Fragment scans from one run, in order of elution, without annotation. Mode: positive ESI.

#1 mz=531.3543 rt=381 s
    (83.011, 27%)
    (109.066, 31%)
    (227.127, 72%)
    (245.141, 54%)
    (247.132, 29%)
    (343.251, 42%)
    (371.241, 36%)
    (387.243, 100%)
    (513.340, 48%)
    (529.355, 90%)

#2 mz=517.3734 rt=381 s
    (93.075, 5%)
    (217.159, 5%)
    (227.126, 8%)
    (228.135, 5%)
    (245.140, 9%)
    (283.187, 6%)
    (327.235, 6%)
    (515.289, 6%)
    (515.371, 16%)
    (517.372, 100%)

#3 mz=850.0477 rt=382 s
    (113.098, 11%)
    (359.951, 14%)
    (471.965, 14%)
    (533.307, 11%)
    (675.974, 13%)
    (808.009, 100%)
    (808.996, 20%)
    (847.452, 14%)
    (847.509, 16%)
    (850.047, 46%)

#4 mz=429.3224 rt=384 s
    (133.104, 6%)
    (159.114, 4%)
    (210.037, 7%)
    (217.197, 5%)
    (312.225, 5%)
    (324.331, 7%)
    (367.249, 4%)
    (409.322, 5%)
    (414.348, 5%)
    (429.316, 100%)

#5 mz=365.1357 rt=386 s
    (147.113, 18%)
    (149.136, 18%)
    (195.127, 24%)
    (223.136, 13%)
    (243.096, 15%)
    (255.120, 14%)
    (329.236, 19%)
    (363.209, 20%)
    (363.251, 100%)
    (365.139, 96%)

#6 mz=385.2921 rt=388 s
    (89.056, 10%)
    (123.078, 8%)
    (125.099, 12%)
    (211.206, 9%)
    (219.167, 11%)
    (311.220, 12%)
    (323.264, 11%)
    (360.220, 10%)
    (369.265, 13%)
    (385.288, 100%)

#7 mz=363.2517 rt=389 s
    (111.080, 5%)
    (133.078, 7%)
    (161.129, 6%)
    (195.117, 5%)
    (293.226, 6%)
    (327.232, 6%)
    (347.221, 4%)
    (361.195, 6%)
    (361.254, 4%)
    (363.249, 100%)

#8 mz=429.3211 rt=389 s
    (83.050, 77%)
    (123.119, 65%)
    (171.114, 100%)
    (175.070, 79%)
    (213.171, 85%)
    (233.944, 66%)
    (324.320, 84%)
    (393.308, 92%)
    (412.320, 75%)
    (413.283, 66%)

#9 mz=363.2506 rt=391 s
    (91.057, 21%)
    (135.121, 24%)
    (141.086, 24%)
    (173.130, 24%)
    (181.111, 26%)
    (223.093, 19%)
    (223.163, 18%)
    (275.163, 31%)
    (343.256, 21%)
    (363.255, 100%)

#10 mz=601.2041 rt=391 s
    (111.080, 1%)
    (209.157, 1%)
    (233.080, 6%)
    (381.094, 12%)
    (382.108, 1%)
    (479.162, 3%)
    (480.170, 1%)
    (598.463, 2%)
    (599.418, 3%)
    (601.206, 100%)

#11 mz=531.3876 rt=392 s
    (125.098, 5%)
    (161.127, 4%)
    (178.171, 5%)
    (187.150, 6%)
    (193.116, 4%)
    (273.168, 5%)
    (293.212, 5%)
    (381.228, 4%)
    (529.356, 17%)
    (531.389, 100%)

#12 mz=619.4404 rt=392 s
    (173.098, 2%)
    (225.970, 1%)
    (227.125, 1%)
    (241.138, 2%)
    (293.184, 1%)
    (299.171, 1%)
    (617.165, 2%)
    (617.374, 4%)
    (617.419, 1%)
    (619.435, 100%)

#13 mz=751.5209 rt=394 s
    (232.130, 1%)
    (258.157, 1%)
    (289.188, 2%)
    (409.222, 1%)
    (561.326, 1%)
    (700.533, 1%)
    (747.545, 1%)
    (748.556, 2%)
    (749.440, 11%)
    (751.519, 100%)

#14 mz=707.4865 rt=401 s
    (193.124, 5%)
    (227.133, 11%)
    (275.205, 6%)
    (307.104, 5%)
    (326.241, 4%)
    (425.282, 4%)
    (519.316, 5%)
    (704.460, 5%)
    (705.437, 11%)
    (707.491, 100%)

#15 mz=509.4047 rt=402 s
    (121.106, 16%)
    (133.086, 30%)
    (166.090, 12%)
    (227.186, 12%)
    (283.176, 15%)
    (327.190, 29%)
    (401.307, 13%)
    (473.369, 16%)
    (507.356, 18%)
    (509.398, 100%)

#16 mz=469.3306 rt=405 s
    (121.105, 90%)
    (151.113, 51%)
    (163.120, 56%)
    (165.139, 63%)
    (225.156, 48%)
    (243.177, 55%)
    (452.321, 50%)
    (453.325, 57%)
    (467.318, 98%)
    (469.324, 100%)

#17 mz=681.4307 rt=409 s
    (184.073, 3%)
    (189.128, 2%)
    (227.125, 3%)
    (337.097, 2%)
    (437.306, 2%)
    (493.334, 2%)
    (677.478, 2%)
    (678.484, 3%)
    (679.459, 7%)
    (681.431, 100%)

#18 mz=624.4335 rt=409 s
    (143.109, 17%)
    (229.157, 34%)
    (295.208, 19%)
    (334.228, 17%)
    (437.299, 24%)
    (605.419, 20%)
    (622.029, 63%)
    (622.363, 20%)
    (622.427, 18%)
    (624.429, 100%)

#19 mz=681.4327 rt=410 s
    (109.100, 6%)
    (125.099, 6%)
    (227.124, 5%)
    (493.350, 6%)
    (661.419, 5%)
    (678.451, 9%)
    (678.482, 10%)
    (679.411, 16%)
    (679.462, 8%)
    (681.434, 100%)

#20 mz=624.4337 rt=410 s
    (119.084, 33%)
    (227.128, 36%)
    (292.922, 34%)
    (295.243, 44%)
    (417.310, 39%)
    (549.291, 32%)
    (571.451, 31%)
    (622.030, 77%)
    (622.439, 45%)
    (624.428, 100%)

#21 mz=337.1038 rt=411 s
    (157.083, 17%)
    (163.148, 9%)
    (173.091, 9%)
    (189.110, 8%)
    (275.195, 6%)
    (283.154, 7%)
    (319.226, 5%)
    (335.119, 5%)
    (335.262, 6%)
    (337.102, 100%)

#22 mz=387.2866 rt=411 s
    (86.097, 8%)
    (99.044, 6%)
    (125.098, 7%)
    (159.118, 7%)
    (201.129, 6%)
    (221.235, 7%)
    (228.169, 7%)
    (369.289, 7%)
    (385.265, 11%)
    (387.288, 100%)

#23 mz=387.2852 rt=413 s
    (97.101, 13%)
    (99.041, 10%)
    (101.089, 13%)
    (145.100, 9%)
    (163.151, 10%)
    (188.115, 11%)
    (233.118, 9%)
    (277.182, 10%)
    (385.206, 10%)
    (387.288, 100%)

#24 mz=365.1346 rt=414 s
    (153.115, 13%)
    (181.002, 11%)
    (235.180, 13%)
    (261.134, 11%)
    (288.248, 13%)
    (347.267, 11%)
    (347.324, 20%)
    (348.322, 20%)
    (349.228, 12%)
    (365.138, 100%)

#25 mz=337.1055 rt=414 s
    (109.069, 10%)
    (123.084, 6%)
    (148.116, 8%)
    (169.100, 8%)
    (195.178, 5%)
    (218.111, 6%)
    (291.264, 6%)
    (320.257, 5%)
    (335.246, 6%)
    (337.105, 100%)

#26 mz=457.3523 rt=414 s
    (107.090, 8%)
    (171.126, 6%)
    (181.120, 6%)
    (204.142, 8%)
    (205.165, 6%)
    (273.185, 6%)
    (439.322, 6%)
    (455.268, 8%)
    (455.345, 12%)
    (457.354, 100%)

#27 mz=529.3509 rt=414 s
    (135.116, 67%)
    (189.164, 56%)
    (193.163, 72%)
    (210.191, 64%)
    (230.151, 65%)
    (329.205, 56%)
    (451.364, 58%)
    (511.345, 100%)
    (527.300, 71%)
    (527.358, 81%)

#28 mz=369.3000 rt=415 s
    (95.079, 100%)
    (193.162, 83%)
    (217.126, 80%)
    (221.151, 68%)
    (231.099, 60%)
    (253.104, 60%)
    (258.151, 61%)
    (263.220, 57%)
    (324.333, 61%)
    (349.314, 61%)

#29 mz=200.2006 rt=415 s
    (95.051, 16%)
    (102.090, 15%)
    (111.119, 21%)
    (163.142, 8%)
    (181.152, 11%)
    (200.204, 100%)

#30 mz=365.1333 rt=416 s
    (199.114, 8%)
    (223.169, 9%)
    (303.291, 7%)
    (326.257, 8%)
    (347.226, 6%)
    (347.288, 15%)
    (363.174, 5%)
    (363.284, 13%)
    (365.136, 100%)

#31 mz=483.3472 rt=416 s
    (85.066, 41%)
    (125.095, 45%)
    (187.151, 81%)
    (197.133, 36%)
    (272.227, 36%)
    (283.178, 75%)
    (285.145, 52%)
    (431.232, 64%)
    (465.338, 62%)
    (483.351, 100%)

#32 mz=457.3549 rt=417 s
    (155.107, 83%)
    (171.120, 91%)
    (283.195, 95%)
    (287.101, 81%)
    (317.201, 79%)
    (319.236, 91%)
    (373.257, 89%)
    (411.232, 80%)
    (421.336, 100%)
    (439.367, 81%)

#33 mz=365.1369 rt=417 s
    (147.082, 10%)
    (155.107, 8%)
    (157.100, 11%)
    (207.171, 6%)
    (247.139, 9%)
    (265.136, 8%)
    (345.229, 7%)
    (363.194, 8%)
    (363.300, 9%)
    (365.136, 100%)

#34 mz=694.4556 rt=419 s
    (129.099, 19%)
    (184.073, 100%)
    (185.083, 22%)
    (192.140, 18%)
    (227.126, 33%)
    (365.137, 21%)
    (659.435, 19%)
    (691.436, 39%)
    (691.471, 31%)
    (692.506, 38%)

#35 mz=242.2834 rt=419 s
    (83.049, 11%)
    (121.107, 13%)
    (149.135, 10%)
    (182.075, 8%)
    (185.157, 12%)
    (209.195, 11%)
    (223.208, 20%)
    (226.176, 10%)
    (227.079, 13%)
    (242.287, 100%)

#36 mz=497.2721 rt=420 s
    (109.086, 13%)
    (109.100, 16%)
    (166.982, 13%)
    (195.137, 14%)
    (197.092, 14%)
    (201.173, 17%)
    (271.228, 17%)
    (457.315, 14%)
    (495.341, 40%)
    (497.273, 100%)

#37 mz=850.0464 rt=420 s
    (149.092, 10%)
    (227.931, 13%)
    (240.151, 9%)
    (293.141, 9%)
    (523.946, 10%)
    (675.979, 17%)
    (807.999, 100%)
    (809.010, 14%)
    (847.523, 12%)
    (850.049, 25%)

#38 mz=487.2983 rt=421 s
    (175.148, 21%)
    (183.120, 21%)
    (263.045, 56%)
    (375.173, 77%)
    (431.229, 33%)
    (432.239, 22%)
    (467.348, 33%)
    (468.348, 20%)
    (485.327, 30%)
    (487.303, 100%)

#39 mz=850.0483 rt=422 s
    (227.941, 6%)
    (563.960, 11%)
    (693.455, 7%)
    (808.008, 100%)
    (809.019, 11%)
    (846.544, 8%)
    (847.515, 10%)
    (847.553, 10%)
    (848.519, 7%)
    (850.051, 46%)

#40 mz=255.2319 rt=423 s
    (107.089, 25%)
    (135.117, 34%)
    (157.120, 51%)
    (171.141, 40%)
    (185.161, 27%)
    (195.108, 27%)
    (195.212, 16%)
    (255.235, 100%)

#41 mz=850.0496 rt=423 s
    (227.121, 11%)
    (254.971, 12%)
    (263.169, 10%)
    (320.921, 10%)
    (431.271, 14%)
    (675.985, 16%)
    (808.002, 100%)
    (809.005, 27%)
    (847.486, 12%)
    (850.046, 42%)

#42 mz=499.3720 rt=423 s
    (175.146, 12%)
    (226.117, 16%)
    (227.181, 9%)
    (228.153, 11%)
    (258.151, 12%)
    (335.221, 13%)
    (355.336, 10%)
    (479.380, 16%)
    (497.364, 31%)
    (499.372, 100%)

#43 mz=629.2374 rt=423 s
    (177.166, 17%)
    (183.099, 15%)
    (261.105, 31%)
    (311.171, 16%)
    (317.172, 15%)
    (325.301, 12%)
    (439.322, 13%)
    (469.322, 29%)
    (627.398, 32%)
    (629.238, 100%)

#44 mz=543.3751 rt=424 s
    (187.150, 50%)
    (201.161, 50%)
    (225.111, 81%)
    (226.171, 50%)
    (227.126, 77%)
    (465.336, 91%)
    (483.340, 61%)
    (525.365, 63%)
    (541.398, 53%)
    (543.367, 100%)

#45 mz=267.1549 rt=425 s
    (191.118, 17%)
    (211.137, 14%)
    (231.100, 11%)
    (249.145, 11%)
    (249.218, 19%)
    (267.157, 100%)

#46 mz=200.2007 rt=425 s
    (125.130, 17%)
    (200.198, 100%)

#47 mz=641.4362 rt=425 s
    (245.188, 14%)
    (271.171, 19%)
    (435.324, 14%)
    (436.329, 15%)
    (451.318, 15%)
    (451.375, 13%)
    (623.428, 22%)
    (639.409, 14%)
    (639.463, 18%)
    (641.439, 100%)

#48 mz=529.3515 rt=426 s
    (165.091, 27%)
    (187.109, 21%)
    (189.166, 20%)
    (240.184, 23%)
    (247.138, 24%)
    (249.184, 20%)
    (319.186, 19%)
    (467.312, 19%)
    (527.333, 32%)
    (529.351, 100%)

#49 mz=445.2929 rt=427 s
    (97.103, 41%)
    (164.150, 45%)
    (174.146, 45%)
    (183.116, 42%)
    (200.083, 42%)
    (319.223, 46%)
    (335.214, 76%)
    (427.360, 100%)
    (443.330, 98%)
    (443.357, 95%)

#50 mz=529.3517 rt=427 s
    (85.066, 18%)
    (97.057, 16%)
    (125.094, 20%)
    (139.143, 15%)
    (189.163, 19%)
    (202.165, 22%)
    (216.996, 17%)
    (313.212, 17%)
    (387.244, 17%)
    (529.348, 100%)

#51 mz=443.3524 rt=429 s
    (95.090, 7%)
    (115.962, 5%)
    (135.122, 8%)
    (171.113, 7%)
    (185.089, 7%)
    (189.125, 6%)
    (251.179, 7%)
    (285.188, 8%)
    (368.290, 5%)
    (443.346, 100%)

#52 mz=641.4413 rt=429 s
    (187.146, 49%)
    (189.159, 44%)
    (419.332, 46%)
    (433.311, 48%)
    (435.314, 59%)
    (437.333, 54%)
    (437.360, 43%)
    (453.360, 56%)
    (455.390, 41%)
    (639.414, 100%)

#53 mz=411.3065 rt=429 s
    (113.095, 9%)
    (127.074, 8%)
    (151.117, 10%)
    (177.096, 10%)
    (187.152, 9%)
    (189.127, 8%)
    (211.135, 9%)
    (255.208, 9%)
    (263.207, 11%)
    (411.309, 100%)

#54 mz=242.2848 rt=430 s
    (99.079, 6%)
    (99.120, 9%)
    (195.130, 9%)
    (200.180, 8%)
    (200.202, 11%)
    (224.211, 8%)
    (242.286, 100%)

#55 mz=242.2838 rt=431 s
    (109.069, 11%)
    (163.116, 6%)
    (167.111, 8%)
    (225.219, 12%)
    (242.286, 100%)

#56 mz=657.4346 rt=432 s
    (185.082, 48%)
    (185.132, 52%)
    (313.268, 39%)
    (433.294, 43%)
    (451.310, 49%)
    (467.322, 40%)
    (639.428, 85%)
    (641.446, 42%)
    (655.445, 67%)
    (657.433, 100%)

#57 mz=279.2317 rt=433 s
    (93.068, 100%)
    (99.079, 90%)
    (137.125, 63%)
    (147.122, 68%)
    (151.143, 74%)
    (188.151, 95%)
    (225.168, 59%)
    (259.191, 90%)
    (263.242, 79%)
    (277.215, 69%)

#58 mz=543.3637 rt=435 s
    (189.125, 29%)
    (205.201, 32%)
    (219.131, 33%)
    (227.131, 33%)
    (295.171, 35%)
    (327.195, 30%)
    (483.353, 33%)
    (540.364, 35%)
    (541.060, 31%)
    (543.371, 100%)

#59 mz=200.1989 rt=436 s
    (177.968, 32%)
    (186.157, 21%)
    (200.201, 100%)

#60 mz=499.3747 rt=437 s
    (95.083, 7%)
    (165.131, 4%)
    (215.174, 3%)
    (231.134, 4%)
    (283.178, 5%)
    (355.287, 4%)
    (483.325, 3%)
    (496.330, 3%)
    (497.354, 17%)
    (499.375, 100%)

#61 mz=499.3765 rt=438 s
    (99.044, 5%)
    (139.111, 5%)
    (149.136, 4%)
    (168.079, 4%)
    (179.140, 4%)
    (277.196, 4%)
    (483.351, 4%)
    (497.308, 4%)
    (497.361, 17%)
    (499.372, 100%)

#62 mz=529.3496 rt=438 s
    (97.069, 8%)
    (173.121, 10%)
    (233.115, 12%)
    (273.261, 8%)
    (319.223, 29%)
    (320.229, 17%)
    (467.383, 8%)
    (527.333, 9%)
    (527.387, 10%)
    (529.353, 100%)

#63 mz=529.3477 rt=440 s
    (101.060, 20%)
    (137.132, 11%)
    (173.043, 10%)
    (233.112, 11%)
    (283.264, 17%)
    (319.223, 39%)
    (397.264, 13%)
    (485.314, 15%)
    (496.380, 10%)
    (529.350, 100%)

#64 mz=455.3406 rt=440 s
    (109.104, 36%)
    (135.110, 24%)
    (163.153, 26%)
    (257.193, 22%)
    (395.365, 60%)
    (413.370, 59%)
    (414.383, 25%)
    (440.372, 25%)
    (453.336, 100%)
    (455.346, 79%)

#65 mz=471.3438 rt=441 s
    (143.092, 47%)
    (145.102, 43%)
    (151.076, 53%)
    (173.131, 39%)
    (323.211, 39%)
    (411.326, 46%)
    (453.341, 100%)
    (469.322, 89%)
    (469.375, 48%)
    (469.445, 48%)

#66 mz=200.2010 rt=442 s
    (200.200, 100%)
    (200.428, 7%)

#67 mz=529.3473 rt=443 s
    (119.091, 18%)
    (195.136, 31%)
    (235.131, 19%)
    (249.177, 17%)
    (273.128, 17%)
    (277.212, 27%)
    (295.232, 17%)
    (328.137, 17%)
    (382.308, 17%)
    (529.351, 100%)

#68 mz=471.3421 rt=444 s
    (181.126, 16%)
    (213.115, 13%)
    (232.082, 17%)
    (315.162, 15%)
    (378.335, 13%)
    (468.448, 22%)
    (469.336, 28%)
    (469.368, 22%)
    (469.438, 21%)
    (471.335, 100%)

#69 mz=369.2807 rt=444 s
    (95.048, 66%)
    (111.042, 94%)
    (181.119, 75%)
    (187.140, 58%)
    (227.181, 85%)
    (244.169, 97%)
    (273.261, 60%)
    (328.249, 58%)
    (367.222, 75%)
    (367.325, 100%)

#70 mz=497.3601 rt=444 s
    (95.048, 20%)
    (105.072, 33%)
    (221.089, 19%)
    (227.132, 39%)
    (245.140, 41%)
    (311.255, 27%)
    (481.351, 34%)
    (495.334, 26%)
    (495.366, 34%)
    (497.363, 100%)

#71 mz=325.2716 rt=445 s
    (111.118, 19%)
    (121.107, 25%)
    (127.112, 35%)
    (133.099, 20%)
    (163.140, 23%)
    (169.200, 21%)
    (263.233, 38%)
    (264.237, 54%)
    (307.269, 19%)
    (325.276, 100%)

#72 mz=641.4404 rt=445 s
    (137.135, 32%)
    (345.201, 28%)
    (407.336, 33%)
    (435.323, 38%)
    (453.335, 33%)
    (623.426, 34%)
    (623.474, 31%)
    (624.422, 28%)
    (639.475, 31%)
    (641.439, 100%)

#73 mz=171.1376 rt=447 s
    (170.100, 12%)
    (171.060, 5%)
    (171.139, 100%)
    (171.208, 3%)

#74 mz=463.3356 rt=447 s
    (116.038, 5%)
    (127.116, 5%)
    (138.099, 5%)
    (171.140, 100%)
    (172.143, 9%)
    (178.170, 9%)
    (189.090, 5%)
    (190.118, 5%)
    (461.335, 7%)
    (463.339, 15%)

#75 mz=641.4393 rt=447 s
    (111.047, 34%)
    (157.102, 34%)
    (229.154, 51%)
    (233.150, 42%)
    (241.158, 43%)
    (395.337, 38%)
    (453.328, 37%)
    (623.434, 35%)
    (624.449, 39%)
    (639.412, 100%)

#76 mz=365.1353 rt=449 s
    (111.081, 11%)
    (164.150, 7%)
    (191.148, 7%)
    (267.219, 11%)
    (298.243, 10%)
    (309.235, 7%)
    (347.153, 8%)
    (363.192, 8%)
    (363.281, 9%)
    (365.139, 100%)

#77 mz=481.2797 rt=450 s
    (167.105, 94%)
    (192.103, 61%)
    (207.103, 100%)
    (219.175, 53%)
    (227.183, 48%)
    (235.169, 57%)
    (261.169, 46%)
    (443.304, 54%)
    (463.358, 56%)
    (479.361, 62%)

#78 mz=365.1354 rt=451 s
    (107.084, 82%)
    (115.078, 50%)
    (221.121, 87%)
    (227.126, 61%)
    (243.103, 100%)
    (262.171, 55%)
    (325.328, 88%)
    (349.294, 79%)
    (363.255, 59%)
    (363.286, 52%)

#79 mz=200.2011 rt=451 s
    (97.065, 16%)
    (200.199, 100%)

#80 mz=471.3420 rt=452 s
    (111.082, 10%)
    (139.113, 12%)
    (220.176, 12%)
    (313.271, 16%)
    (437.378, 11%)
    (452.404, 12%)
    (453.354, 10%)
    (455.333, 13%)
    (469.350, 16%)
    (471.335, 100%)

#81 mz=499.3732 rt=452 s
    (95.050, 16%)
    (170.115, 24%)
    (175.149, 12%)
    (244.156, 14%)
    (313.274, 16%)
    (481.385, 14%)
    (482.386, 47%)
    (483.385, 22%)
    (497.375, 32%)
    (499.372, 100%)

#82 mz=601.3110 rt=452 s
    (175.135, 21%)
    (199.151, 11%)
    (293.280, 13%)
    (315.095, 25%)
    (321.130, 14%)
    (415.120, 12%)
    (467.295, 12%)
    (527.234, 19%)
    (581.414, 13%)
    (601.303, 100%)

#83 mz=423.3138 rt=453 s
    (109.064, 19%)
    (111.082, 21%)
    (165.093, 18%)
    (211.145, 18%)
    (251.179, 18%)
    (319.210, 19%)
    (334.201, 20%)
    (405.361, 20%)
    (421.287, 39%)
    (423.310, 100%)

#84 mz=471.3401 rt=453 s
    (111.083, 10%)
    (137.093, 9%)
    (155.107, 6%)
    (438.351, 7%)
    (451.339, 6%)
    (453.365, 13%)
    (455.335, 7%)
    (455.397, 8%)
    (469.352, 22%)
    (471.345, 100%)

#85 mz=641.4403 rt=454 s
    (111.083, 27%)
    (227.124, 46%)
    (401.214, 25%)
    (437.341, 27%)
    (443.318, 23%)
    (453.339, 100%)
    (454.347, 28%)
    (455.347, 34%)
    (639.448, 55%)
    (641.431, 57%)

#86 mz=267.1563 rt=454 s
    (95.089, 18%)
    (165.127, 8%)
    (167.139, 18%)
    (207.178, 15%)
    (249.141, 29%)
    (252.223, 6%)
    (265.209, 11%)
    (267.155, 100%)

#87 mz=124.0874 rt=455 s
    (123.964, 25%)
    (124.088, 100%)
    (124.519, 1%)

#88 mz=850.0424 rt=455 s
    (256.965, 8%)
    (291.202, 7%)
    (339.944, 7%)
    (808.002, 100%)
    (809.011, 18%)
    (847.517, 10%)
    (847.566, 7%)
    (847.617, 13%)
    (848.535, 10%)
    (850.053, 43%)

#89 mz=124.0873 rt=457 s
    (116.973, 8%)
    (124.089, 100%)

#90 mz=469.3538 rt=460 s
    (95.051, 8%)
    (173.142, 4%)
    (175.121, 5%)
    (179.106, 5%)
    (214.106, 5%)
    (265.251, 5%)
    (467.296, 5%)
    (467.328, 9%)
    (467.379, 5%)
    (469.348, 100%)

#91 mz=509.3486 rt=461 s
    (107.089, 7%)
    (127.113, 8%)
    (153.058, 7%)
    (187.147, 10%)
    (211.132, 16%)
    (239.174, 8%)
    (449.341, 16%)
    (507.330, 12%)
    (507.375, 12%)
    (509.346, 100%)

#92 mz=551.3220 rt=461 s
    (109.103, 55%)
    (123.043, 56%)
    (174.132, 95%)
    (193.122, 68%)
    (253.172, 55%)
    (259.209, 58%)
    (289.192, 52%)
    (371.289, 55%)
    (549.343, 81%)
    (549.383, 100%)

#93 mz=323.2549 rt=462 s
    (95.089, 15%)
    (99.082, 7%)
    (147.120, 11%)
    (149.136, 6%)
    (161.093, 7%)
    (265.239, 7%)
    (283.265, 7%)
    (289.296, 8%)
    (321.321, 9%)
    (323.253, 100%)

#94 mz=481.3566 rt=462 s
    (143.073, 13%)
    (167.066, 20%)
    (225.110, 22%)
    (239.236, 16%)
    (249.160, 15%)
    (325.289, 14%)
    (329.238, 17%)
    (437.338, 13%)
    (465.345, 20%)
    (481.354, 100%)

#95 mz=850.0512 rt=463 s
    (227.929, 11%)
    (319.936, 9%)
    (347.191, 9%)
    (656.004, 11%)
    (676.000, 21%)
    (808.008, 100%)
    (809.024, 15%)
    (847.523, 16%)
    (847.588, 11%)
    (850.052, 48%)

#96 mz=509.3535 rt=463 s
    (101.054, 20%)
    (193.124, 50%)
    (194.122, 30%)
    (201.163, 21%)
    (209.118, 25%)
    (319.223, 41%)
    (449.343, 34%)
    (450.357, 22%)
    (507.361, 51%)
    (509.354, 100%)

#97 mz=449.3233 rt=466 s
    (99.119, 6%)
    (111.082, 5%)
    (173.090, 6%)
    (187.140, 8%)
    (187.158, 5%)
    (243.181, 5%)
    (247.171, 5%)
    (334.324, 7%)
    (447.314, 7%)
    (449.319, 100%)

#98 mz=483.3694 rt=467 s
    (107.087, 3%)
    (111.081, 3%)
    (171.106, 4%)
    (189.110, 4%)
    (209.116, 4%)
    (227.132, 5%)
    (355.321, 3%)
    (398.316, 3%)
    (481.362, 44%)
    (483.376, 100%)

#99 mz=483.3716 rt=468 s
    (95.087, 1%)
    (97.103, 3%)
    (125.095, 3%)
    (171.102, 3%)
    (189.111, 7%)
    (227.128, 7%)
    (228.128, 2%)
    (239.239, 1%)
    (481.358, 17%)
    (483.369, 100%)

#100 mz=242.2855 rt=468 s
    (97.066, 10%)
    (200.197, 9%)
    (242.287, 100%)

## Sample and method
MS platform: maXis
This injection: run type: blank
Title: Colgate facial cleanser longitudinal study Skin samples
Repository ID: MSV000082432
